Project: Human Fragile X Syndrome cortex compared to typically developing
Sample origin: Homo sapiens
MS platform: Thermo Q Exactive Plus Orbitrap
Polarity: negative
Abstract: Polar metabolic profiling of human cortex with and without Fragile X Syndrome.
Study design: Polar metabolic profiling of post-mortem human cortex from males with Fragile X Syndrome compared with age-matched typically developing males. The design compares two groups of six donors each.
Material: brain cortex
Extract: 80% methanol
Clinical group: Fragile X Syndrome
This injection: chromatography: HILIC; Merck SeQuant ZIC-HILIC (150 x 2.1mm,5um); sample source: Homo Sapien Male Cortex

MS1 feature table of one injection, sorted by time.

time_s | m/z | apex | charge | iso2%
479 | 549.176 | 1.1e5 | 1 | 28
479 | 276.057 | 9.5e4 | 1 | -
480 | 132.867 | 2.8e5 | - | -
480 | 85.028 | 1.6e5 | - | -
480 | 227.999 | 1.6e5 | - | -
480 | 134.864 | 1.6e5 | - | -
480 | 93.044 | 1.2e5 | - | -
480 | 228.064 | 9.0e4 | - | -
480 | 192.988 | 7.4e4 | - | -
480 | 187.108 | 7.4e4 | - | -
480 | 94.029 | 6.6e4 | - | -
480 | 137.035 | 5.8e4 | - | -
480 | 346.127 | 5.7e4 | - | -
480 | 211.001 | 4.7e4 | - | -
480 | 140.071 | 4.6e4 | - | -
480 | 373.173 | 3.0e4 | - | -
480 | 175.012 | 2.9e4 | - | -
480 | 228.009 | 8.1e4 | - | -
480 | 487.148 | 4.9e4 | 1 | -
481 | 125.000 | 1.3e5 | - | -
481 | 213.016 | 1.2e5 | - | -
481 | 680.245 | 8.1e4 | 1 | 38
481 | 112.987 | 8.1e4 | - | -
481 | 83.012 | 8.0e4 | - | -
481 | 110.071 | 7.8e4 | - | -
481 | 147.040 | 7.5e4 | - | -
481 | 167.011 | 6.7e4 | - | -
481 | 382.551 | 6.6e4 | - | -
481 | 411.165 | 6.4e4 | - | -
481 | 193.815 | 6.0e4 | - | -
481 | 320.100 | 5.7e4 | - | -
481 | 155.058 | 5.5e4 | - | -
481 | 232.082 | 4.2e4 | - | -
481 | 201.113 | 3.6e4 | - | -
481 | 212.086 | 3.0e4 | - | -
481 | 603.159 | 3.4e4 | 1 | -
483 | 230.013 | 3.1e5 | 1 | -
483 | 302.101 | 1.7e5 | 1 | -
483 | 138.019 | 1.4e5 | - | -
483 | 428.109 | 1.3e5 | 1 | 5
483 | 554.212 | 9.2e4 | 1 | 42
483 | 347.075 | 8.0e4 | - | -
483 | 190.017 | 6.5e4 | - | -
483 | 241.072 | 5.4e4 | - | -
483 | 317.112 | 5.2e4 | - | -
483 | 145.086 | 4.7e4 | - | -
483 | 104.034 | 4.0e4 | - | -
483 | 168.042 | 3.8e4 | - | -
483 | 177.040 | 3.0e4 | - | -
483 | 175.061 | 2.9e4 | - | -
483 | 279.102 | 2.9e4 | - | -
483 | 359.194 | 3.6e4 | - | -
484 | 152.995 | 2.9e5 | - | -
484 | 188.020 | 1.7e5 | - | -
484 | 166.038 | 1.5e5 | - | -
484 | 181.026 | 1.4e5 | - | -
484 | 168.035 | 7.1e4 | - | -
484 | 230.019 | 6.2e4 | - | -
484 | 297.108 | 5.2e4 | - | -
484 | 165.031 | 5.2e4 | - | -
484 | 344.146 | 3.9e4 | - | -
484 | 173.117 | 3.6e4 | - | -
484 | 360.070 | 3.2e4 | - | -
484 | 227.115 | 3.1e4 | - | -
484 | 324.058 | 3.0e4 | - | -
484 | 413.111 | 2.2e5 | 1 | 4
484 | 314.136 | 3.5e4 | - | -
485 | 121.028 | 3.2e5 | - | -
485 | 218.078 | 2.5e5 | - | -
485 | 319.099 | 2.3e5 | - | -
485 | 318.131 | 8.2e4 | 1 | -
485 | 292.085 | 5.3e4 | - | -
485 | 142.050 | 4.7e4 | - | -
485 | 284.089 | 3.6e4 | - | -
485 | 238.075 | 3.6e4 | - | -
485 | 209.989 | 3.5e4 | - | -
485 | 151.039 | 3.3e4 | - | -
485 | 158.081 | 3.1e4 | - | -
486 | 282.092 | 3.5e4 | - | -
487 | 540.054 | 8.9e4 | 1 | -
487 | 213.078 | 6.8e4 | - | -
487 | 644.269 | 6.6e4 | 1 | -
487 | 412.115 | 6.3e4 | - | -
487 | 338.078 | 5.7e4 | - | -
487 | 300.085 | 3.7e4 | - | -
487 | 559.248 | 3.0e4 | - | -
488 | 339.074 | 2.3e5 | 1 | -
488 | 210.982 | 1.5e5 | - | -
488 | 144.001 | 7.7e4 | - | -
488 | 130.056 | 5.3e4 | - | -
488 | 132.065 | 3.7e4 | - | -
488 | 262.104 | 3.6e4 | - | -
488 | 365.052 | 3.3e4 | - | -
488 | 345.995 | 2.9e4 | - | -
489 | 353.090 | 3.0e5 | 1 | -
490 | 269.014 | 2.9e5 | - | -
490 | 152.043 | 2.6e5 | - | -
490 | 147.029 | 2.5e5 | - | -
490 | 346.992 | 1.2e5 | 1 | -
490 | 90.043 | 1.2e5 | - | -
490 | 268.018 | 8.3e4 | - | -
490 | 369.084 | 7.5e4 | - | -
490 | 97.027 | 7.4e4 | - | -
490 | 88.043 | 6.8e4 | - | -
490 | 88.066 | 6.7e4 | - | -
490 | 263.071 | 6.1e4 | - | -
490 | 247.059 | 5.8e4 | - | -
490 | 649.305 | 5.5e4 | 1 | -
490 | 339.086 | 3.9e4 | - | -
490 | 162.076 | 3.5e4 | - | -
490 | 100.039 | 3.1e4 | - | -
490 | 352.093 | 7.6e4 | - | -
491 | 131.058 | 1.1e5 | - | -
491 | 170.041 | 6.3e4 | - | -
491 | 662.103 | 6.0e4 | - | -
491 | 154.946 | 4.2e4 | - | -
491 | 403.169 | 4.0e4 | - | -
491 | 283.101 | 3.8e4 | - | -
491 | 131.070 | 3.1e4 | - | -
491 | 122.032 | 3.1e4 | - | -
491 | 518.235 | 3.4e4 | - | -
493 | 109.039 | 2.8e5 | - | -
493 | 261.132 | 1.9e5 | - | -
493 | 131.045 | 1.4e5 | - | -
493 | 299.088 | 8.9e4 | - | -
493 | 165.045 | 7.9e4 | - | -
493 | 343.051 | 5.5e4 | - | -
493 | 367.105 | 5.4e4 | - | -
493 | 186.019 | 5.0e4 | - | -
493 | 523.271 | 4.6e4 | 1 | -
493 | 654.341 | 4.5e4 | - | -
493 | 300.120 | 4.3e4 | - | -
493 | 241.092 | 4.2e4 | - | -
493 | 81.044 | 3.9e4 | - | -
493 | 540.217 | 3.8e4 | - | -
493 | 327.141 | 3.6e4 | - | -
493 | 93.016 | 3.5e4 | - | -
493 | 186.114 | 2.9e4 | - | -
493 | 402.165 | 2.3e5 | - | -
494 | 174.076 | 1.1e5 | - | -
494 | 414.171 | 9.6e4 | - | -
494 | 442.168 | 5.8e4 | - | -
494 | 206.030 | 5.5e4 | - | -
494 | 392.201 | 5.3e4 | 1 | -
494 | 241.012 | 3.9e4 | - | -
494 | 245.089 | 3.7e4 | - | -
494 | 206.163 | 3.7e4 | - | -
495 | 355.136 | 1.0e5 | 1 | -
495 | 429.170 | 9.5e4 | 1 | -
495 | 145.043 | 8.6e4 | - | -
495 | 341.150 | 7.3e4 | - | -
495 | 88.031 | 6.1e4 | - | -
495 | 78.966 | 5.3e4 | - | -
495 | 276.131 | 5.1e4 | - | -
495 | 378.105 | 4.4e4 | 1 | -
495 | 164.115 | 3.6e4 | - | -
495 | 201.113 | 3.3e4 | - | -
495 | 304.027 | 3.2e4 | - | -
495 | 305.064 | 3.1e4 | - | -
496 | 385.116 | 8.0e4 | - | -
497 | 145.117 | 1.1e5 | - | -
497 | 195.041 | 1.1e5 | - | -
497 | 131.034 | 1.1e5 | - | -
497 | 145.003 | 1.0e5 | - | -
497 | 325.125 | 1.0e5 | - | -
497 | 145.048 | 8.4e4 | - | -
497 | 436.165 | 6.5e4 | 1 | -
497 | 74.992 | 6.1e4 | - | -
497 | 86.023 | 6.0e4 | - | -
497 | 361.007 | 5.9e4 | 1 | -
497 | 336.105 | 4.1e4 | - | -
497 | 103.998 | 4.0e4 | - | -
497 | 127.045 | 3.9e4 | - | -
497 | 259.057 | 3.8e4 | - | -
497 | 386.150 | 3.8e4 | - | -
497 | 320.082 | 3.7e4 | - | -
497 | 173.045 | 3.7e4 | - | -
497 | 166.065 | 3.0e4 | - | -
497 | 669.340 | 3.0e4 | - | -
498 | 139.983 | 1.9e5 | - | -
498 | 188.045 | 1.6e5 | - | -
498 | 125.017 | 1.5e5 | - | -
498 | 357.152 | 1.4e5 | - | -
498 | 113.054 | 1.3e5 | - | -
498 | 84.044 | 1.2e5 | - | -
498 | 88.043 | 8.0e4 | - | -
498 | 190.035 | 6.7e4 | - | -
498 | 162.957 | 6.2e4 | - | -
498 | 97.039 | 4.9e4 | - | -
498 | 459.153 | 2.9e4 | - | -
498 | 445.148 | 2.9e4 | - | -
499 | 275.089 | 4.1e4 | - | -
500 | 125.034 | 2.6e5 | - | -
500 | 87.044 | 1.7e5 | - | -
500 | 165.018 | 1.6e5 | - | -
500 | 257.078 | 1.3e5 | - | -
500 | 291.131 | 1.2e5 | - | -
500 | 444.170 | 1.0e5 | - | -
500 | 285.073 | 9.9e4 | 1 | -
500 | 457.168 | 9.3e4 | 1 | -
500 | 188.067 | 8.0e4 | - | -
500 | 314.087 | 7.2e4 | - | -
500 | 99.055 | 6.4e4 | - | -
500 | 275.071 | 5.8e4 | - | -
500 | 98.006 | 4.9e4 | - | -
500 | 107.024 | 4.8e4 | - | -
500 | 316.115 | 4.1e4 | - | -
500 | 220.178 | 4.1e4 | - | -
500 | 198.954 | 4.0e4 | - | -
500 | 199.133 | 3.9e4 | - | -
500 | 356.150 | 3.7e4 | - | -
500 | 100.039 | 3.5e4 | - | -
500 | 407.201 | 3.4e4 | - | -
500 | 415.127 | 8.2e4 | 1 | -
500 | 460.147 | 3.1e4 | - | -
501 | 385.147 | 2.4e5 | - | -
501 | 319.027 | 1.2e5 | - | -
501 | 234.008 | 1.0e5 | - | -
501 | 298.029 | 9.7e4 | - | -
501 | 163.061 | 6.2e4 | - | -
501 | 421.029 | 5.6e4 | - | -
501 | 123.055 | 5.4e4 | - | -
501 | 451.165 | 5.2e4 | - | -
501 | 228.081 | 4.0e4 | - | -
501 | 330.131 | 4.0e4 | - | -
501 | 442.125 | 3.7e4 | - | -
501 | 398.099 | 3.6e4 | - | -
501 | 408.116 | 3.5e4 | - | -
501 | 307.067 | 3.1e4 | - | -
501 | 430.110 | 2.9e4 | - | -
501 | 277.059 | 3.0e5 | 1 | -
501 | 399.095 | 1.1e5 | 1 | -
501 | 309.109 | 8.9e4 | - | -
501 | 487.179 | 4.2e4 | 1 | -
501 | 445.172 | 2.9e4 | - | -
503 | 145.056 | 2.7e5 | - | -
503 | 377.002 | 2.3e5 | 1 | 4
503 | 365.135 | 1.8e5 | 1 | -
503 | 337.089 | 1.4e5 | 1 | -
503 | 82.028 | 1.2e5 | - | -
503 | 145.071 | 1.1e5 | - | -
503 | 145.078 | 1.0e5 | - | -
503 | 129.055 | 1.0e5 | - | -
503 | 195.042 | 8.8e4 | - | -
503 | 168.014 | 7.5e4 | - | -
503 | 459.170 | 7.4e4 | - | -
503 | 249.055 | 6.8e4 | - | -
503 | 147.067 | 6.4e4 | - | -
503 | 261.073 | 6.3e4 | - | -
503 | 376.006 | 6.3e4 | - | -
503 | 220.071 | 5.3e4 | - | -
503 | 137.060 | 4.4e4 | - | -
503 | 321.130 | 4.2e4 | - | -
503 | 173.117 | 4.1e4 | - | -
503 | 139.050 | 3.8e4 | - | -
503 | 293.033 | 3.3e4 | - | -
503 | 466.165 | 4.1e4 | 1 | -
504 | 443.122 | 1.4e5 | 1 | -
504 | 126.055 | 8.9e4 | - | -
504 | 189.053 | 8.6e4 | - | -
504 | 436.113 | 7.8e4 | 1 | -
504 | 100.075 | 7.4e4 | - | -
504 | 225.099 | 6.4e4 | - | -
504 | 213.185 | 6.1e4 | - | -
504 | 145.118 | 6.1e4 | - | -
504 | 124.000 | 6.0e4 | - | -
504 | 231.062 | 5.1e4 | - | -
504 | 329.087 | 5.1e4 | - | -
504 | 381.110 | 5.0e4 | - | -
504 | 110.024 | 4.7e4 | - | -
504 | 250.039 | 4.6e4 | - | -
504 | 95.024 | 4.4e4 | - | -
504 | 164.115 | 4.4e4 | - | -
504 | 265.020 | 4.0e4 | - | -
504 | 423.116 | 4.0e4 | - | -
504 | 296.025 | 3.6e4 | - | -
504 | 445.110 | 3.1e4 | - | -
504 | 507.150 | 3.1e4 | - | -
504 | 682.129 | 2.0e5 | 1 | 6
504 | 254.078 | 1.2e5 | - | -
504 | 490.151 | 5.9e4 | 1 | -
504 | 313.101 | 4.0e4 | - | -
505 | 99.044 | 2.9e5 | - | -
505 | 204.051 | 2.8e5 | - | -
505 | 175.014 | 2.2e5 | - | -
505 | 156.066 | 1.3e5 | - | -
505 | 113.034 | 1.2e5 | - | -
505 | 466.124 | 1.1e5 | - | -
505 | 236.067 | 1.0e5 | 1 | -
505 | 273.000 | 6.7e4 | - | -
505 | 313.072 | 6.4e4 | - | -
505 | 125.003 | 6.4e4 | - | -
505 | 308.033 | 6.1e4 | - | -
505 | 185.041 | 5.5e4 | - | -
505 | 117.055 | 4.9e4 | - | -
505 | 272.008 | 4.4e4 | - | -
505 | 460.110 | 4.3e4 | - | -
505 | 74.989 | 3.5e4 | - | -
505 | 394.102 | 3.0e4 | - | -
505 | 419.044 | 2.9e4 | - | -
506 | 364.091 | 1.9e5 | - | -
506 | 335.053 | 4.8e4 | - | -
506 | 379.093 | 4.4e4 | 1 | -
506 | 243.062 | 4.4e4 | - | -
506 | 393.085 | 3.4e4 | - | -
507 | 162.048 | 2.0e5 | - | -
507 | 78.958 | 1.9e5 | - | -
507 | 356.976 | 1.7e5 | 1 | 5
507 | 113.023 | 1.7e5 | - | -
507 | 182.045 | 1.6e5 | - | -
507 | 125.006 | 1.5e5 | - | -
507 | 363.074 | 1.4e5 | 1 | -
507 | 225.061 | 8.0e4 | - | -
507 | 438.116 | 6.5e4 | 1 | 18
507 | 201.019 | 6.2e4 | - | -
507 | 418.001 | 6.0e4 | - | -
507 | 183.040 | 5.9e4 | - | -
507 | 183.017 | 5.8e4 | - | -
507 | 159.102 | 5.7e4 | - | -
507 | 335.095 | 4.3e4 | - | -
507 | 96.008 | 4.2e4 | - | -
507 | 175.115 | 4.2e4 | - | -
507 | 355.980 | 4.1e4 | - | -
507 | 206.162 | 3.6e4 | - | -
507 | 168.046 | 3.4e4 | - | -
507 | 316.034 | 3.2e4 | - | -
507 | 417.061 | 4.7e4 | 1 | -
507 | 362.078 | 3.0e4 | - | -
508 | 249.022 | 2.5e5 | - | -
508 | 423.095 | 2.4e5 | 1 | 4
508 | 123.044 | 2.2e5 | - | -
508 | 253.002 | 1.8e5 | - | -
508 | 470.061 | 1.1e5 | 1 | -
508 | 378.073 | 1.1e5 | - | -
508 | 367.052 | 8.2e4 | - | -
508 | 349.058 | 7.7e4 | 1 | -
508 | 371.083 | 7.7e4 | - | -
508 | 396.006 | 7.2e4 | - | -
508 | 422.099 | 6.7e4 | - | -
508 | 148.043 | 5.1e4 | - | -
508 | 365.090 | 4.8e4 | - | -
508 | 395.100 | 4.5e4 | - | -
508 | 189.003 | 4.2e4 | - | -
508 | 110.035 | 3.4e4 | - | -
508 | 375.950 | 3.1e4 | - | -
508 | 376.041 | 3.0e4 | - | -
508 | 330.980 | 3.0e4 | - | -
508 | 234.991 | 1.2e5 | - | -
508 | 499.052 | 4.6e4 | - | -
510 | 278.998 | 1.6e5 | - | -
510 | 116.006 | 1.4e5 | - | -
510 | 322.022 | 7.8e4 | - | -
510 | 286.978 | 7.6e4 | - | -
510 | 127.003 | 6.7e4 | - | -
510 | 88.011 | 5.2e4 | - | -
510 | 138.055 | 4.7e4 | - | -
510 | 106.980 | 4.6e4 | - | -
510 | 337.078 | 4.2e4 | - | -
510 | 186.114 | 4.2e4 | - | -
510 | 434.953 | 3.8e4 | - | -
510 | 411.984 | 3.2e4 | - | -
511 | 351.058 | 2.1e5 | - | -
511 | 124.002 | 1.3e5 | - | -
511 | 375.038 | 8.3e4 | - | -
511 | 433.086 | 8.2e4 | - | -
511 | 437.020 | 4.7e4 | - | -
511 | 328.128 | 3.7e4 | - | -
511 | 302.035 | 3.5e4 | - | -
511 | 340.560 | 3.1e4 | - | -
511 | 314.097 | 3.7e4 | - | -
511 | 321.014 | 3.3e4 | - | -
512 | 153.091 | 4.4e4 | - | -
512 | 521.034 | 4.2e4 | - | -
512 | 262.226 | 3.7e4 | - | -
512 | 123.055 | 3.6e4 | - | -
512 | 342.092 | 3.2e4 | - | -
512 | 342.112 | 2.9e4 | - | -
514 | 115.075 | 2.8e5 | - | -
514 | 71.012 | 1.8e5 | - | -
514 | 174.061 | 9.3e4 | - | -
514 | 293.043 | 6.7e4 | - | -
514 | 220.178 | 4.8e4 | - | -
514 | 278.002 | 4.7e4 | - | -
514 | 94.028 | 3.4e4 | - | -
515 | 390.081 | 1.7e5 | - | -
515 | 361.046 | 1.2e5 | - | -
515 | 453.074 | 5.7e4 | - | -
515 | 372.055 | 4.9e4 | - | -
515 | 314.085 | 3.8e4 | - | -
515 | 173.118 | 3.5e4 | - | -
517 | 341.109 | 1.6e5 | - | -
517 | 177.039 | 1.6e5 | - | -
517 | 339.063 | 5.8e4 | - | -
517 | 168.042 | 5.4e4 | - | -
517 | 358.058 | 4.6e4 | - | -
517 | 74.992 | 4.6e4 | - | -
517 | 228.064 | 2.9e4 | - | -
517 | 599.195 | 3.3e4 | - | -
518 | 174.057 | 1.6e5 | - | -
518 | 135.029 | 5.0e4 | - | -
